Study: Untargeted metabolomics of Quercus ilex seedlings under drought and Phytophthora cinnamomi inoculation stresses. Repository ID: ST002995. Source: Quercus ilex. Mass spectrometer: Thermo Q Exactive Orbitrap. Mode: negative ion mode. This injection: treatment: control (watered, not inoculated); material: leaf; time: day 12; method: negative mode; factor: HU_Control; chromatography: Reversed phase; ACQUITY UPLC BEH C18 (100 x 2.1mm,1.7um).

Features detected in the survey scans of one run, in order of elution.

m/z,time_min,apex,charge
465.122,4.58,1.7e6,1
495.208,4.58,1.2e6,1
679.202,4.58,8.4e5,1
78.959,4.59,2.7e6,-
399.035,4.59,2.5e6,1
361.093,4.59,1.2e6,-
341.087,4.59,1.1e6,1
382.114,4.59,7.6e6,1
151.040,4.59,7.6e6,-
377.181,4.59,2.3e6,1
107.050,4.59,1.9e6,1
471.172,4.59,1.2e6,1
371.098,4.60,4.6e6,1
569.169,4.60,2.4e6,1
553.153,4.60,2.0e6,1
865.198,4.60,1.6e6,1
325.114,4.60,8.4e5,-
451.089,4.60,8.0e5,1
493.153,4.60,4.2e6,1
477.138,4.60,1.9e6,1
549.122,4.60,9.4e5,1
491.153,4.60,8.7e5,-
322.093,4.60,7.9e5,1
531.169,4.60,7.6e5,1
435.129,4.61,6.3e6,1
112.982,4.61,3.0e6,-
379.160,4.61,2.3e6,1
415.137,4.61,1.8e6,1
533.106,4.61,9.8e5,1
132.868,4.61,8.3e5,-
463.182,4.61,7.1e6,1
481.135,4.61,1.8e6,1
475.145,4.62,2.0e6,1
459.150,4.62,8.0e5,1
468.208,4.63,3.7e6,1
729.354,4.63,3.0e6,1
373.150,4.63,2.7e6,1
523.148,4.63,2.1e6,1
571.177,4.63,2.1e6,1
337.093,4.63,1.8e6,1
517.195,4.63,1.6e6,1
405.212,4.63,1.2e6,1
537.163,4.63,1.2e6,1
587.193,4.63,1.1e6,1
504.130,4.63,8.4e5,1
591.187,4.64,2.6e6,1
421.111,4.64,2.0e6,1
391.122,4.64,1.9e6,1
431.119,4.64,1.7e6,1
545.166,4.64,1.1e6,-
333.119,4.64,1.6e6,1
461.164,4.64,9.3e5,-
393.176,4.65,3.9e6,1
527.064,4.65,2.4e6,2
385.056,4.65,8.6e5,1
113.989,4.65,7.2e6,-
157.050,4.65,3.7e6,1
225.077,4.65,3.0e6,1
112.981,4.65,2.6e6,-
78.959,4.65,2.5e6,-
387.129,4.65,1.5e6,1
611.180,4.65,1.0e6,1
595.164,4.65,9.9e5,1
121.029,4.65,9.1e5,-
198.936,4.66,1.5e6,-
112.982,4.66,2.8e6,-
461.130,4.66,1.3e6,1
577.134,4.66,8.5e5,1
329.087,4.67,4.8e6,1
443.080,4.67,2.8e6,1
627.229,4.67,1.9e6,1
349.186,4.67,9.7e5,-
305.124,4.67,9.5e5,1
453.176,4.67,8.2e5,1
395.192,4.68,5.9e6,1
113.556,4.68,7.9e5,-
78.959,4.69,2.8e6,-
391.161,4.69,1.4e6,1
679.202,4.69,1.3e6,1
397.135,4.69,6.4e6,1
409.060,4.69,2.7e6,1
637.138,4.69,2.3e6,1
465.122,4.69,1.6e6,-
337.093,4.70,4.9e6,1
399.093,4.70,1.3e6,1
407.134,4.70,9.0e5,1
401.145,4.70,7.1e6,1
209.082,4.70,2.6e6,1
398.088,4.70,1.3e6,-
373.150,4.71,4.1e6,1
307.085,4.71,2.9e6,1
523.203,4.71,2.2e6,1
407.098,4.72,1.2e6,1
443.156,4.72,1.2e6,1
369.082,4.72,3.7e6,1
515.138,4.72,2.7e6,1
609.146,4.72,1.8e6,1
499.122,4.72,1.4e6,1
437.122,4.72,1.1e6,1
521.203,4.72,8.1e5,1
351.072,4.72,7.7e5,1
621.197,4.73,1.1e6,1
521.186,4.73,9.4e5,1
179.056,4.73,6.2e6,1
78.959,4.73,2.5e6,-
627.229,4.73,2.0e6,1
433.135,4.73,1.5e6,-
475.182,4.73,9.8e5,1
469.111,4.73,9.1e5,1
377.181,4.74,7.1e6,1
393.176,4.74,6.5e6,1
413.070,4.74,4.4e6,1
135.045,4.74,2.4e6,1
299.077,4.74,2.1e6,1
485.127,4.74,1.5e6,1
461.164,4.74,1.3e6,1
345.082,4.74,1.2e6,1
445.169,4.74,9.7e5,1
541.192,4.74,9.5e5,1
431.119,4.74,2.6e6,1
465.104,4.75,1.2e6,1
395.095,4.76,6.2e6,1
425.085,4.76,5.6e6,1
441.101,4.76,2.7e6,1
385.114,4.76,2.6e6,1
110.976,4.76,2.2e6,-
194.946,4.76,1.6e6,-
655.224,4.76,1.5e6,1
663.061,4.76,1.5e6,2
447.067,4.76,1.4e6,1
463.083,4.76,1.2e6,1
427.033,4.76,7.9e5,-
113.989,4.76,7.1e6,-
561.140,4.76,3.0e6,1
509.223,4.76,7.8e5,1
337.056,4.77,8.2e5,-
419.156,4.77,3.1e6,1
407.109,4.77,2.2e6,1
373.150,4.77,2.2e6,1
403.161,4.78,1.3e6,1
483.163,4.78,1.0e6,1
387.106,4.78,1.0e6,1
487.144,4.78,8.9e5,1
465.122,4.78,4.6e6,1
351.129,4.78,2.2e6,1
189.077,4.78,2.1e6,1
499.179,4.78,2.0e6,1
449.106,4.78,1.5e6,1
567.170,4.78,1.1e6,1
451.088,4.78,1.1e6,1
172.098,4.78,1.1e6,-
583.185,4.78,1.0e6,-
113.024,4.78,1.0e6,-
593.130,4.78,1.0e6,1
411.187,4.79,3.0e6,1
729.145,4.79,2.4e6,1
543.192,4.79,2.0e6,1
449.145,4.79,1.0e6,1
509.150,4.79,1.3e6,1
521.202,4.80,4.7e6,1
567.209,4.80,1.6e6,1
491.177,4.80,1.5e6,1
583.203,4.80,1.3e6,1
343.139,4.80,1.1e6,-
78.959,4.81,2.8e6,-
287.056,4.81,2.7e6,1
387.166,4.81,8.9e5,1
241.892,4.81,8.9e5,-
391.161,4.82,1.7e6,1
571.203,4.82,9.6e5,-
471.172,4.83,9.0e5,1
112.982,4.83,2.6e6,-
677.059,4.83,2.4e6,2
523.203,4.83,1.9e6,1
545.208,4.83,1.2e6,1
216.928,4.83,1.1e6,-
675.208,4.83,9.3e5,1
477.031,4.84,1.0e6,1
251.030,4.84,8.7e5,-
659.198,4.84,8.4e5,1
199.059,4.84,2.8e6,1
113.989,4.85,7.2e6,-
207.931,4.85,1.2e6,-
583.182,4.85,8.6e5,1
389.145,4.85,8.6e5,1
248.960,4.86,6.6e6,-
259.118,4.86,9.6e5,1
541.192,4.86,4.3e6,1
587.197,4.86,1.7e6,1
405.130,4.86,1.3e6,1
403.161,4.86,1.0e6,1
377.181,4.87,4.4e6,1
467.213,4.87,2.8e6,1
555.208,4.87,1.1e6,1
481.096,4.87,8.0e5,1
375.166,4.87,6.5e6,1
443.155,4.87,4.1e6,1
360.109,4.87,9.5e5,1
337.056,4.87,8.4e5,-
287.067,4.88,9.0e5,-
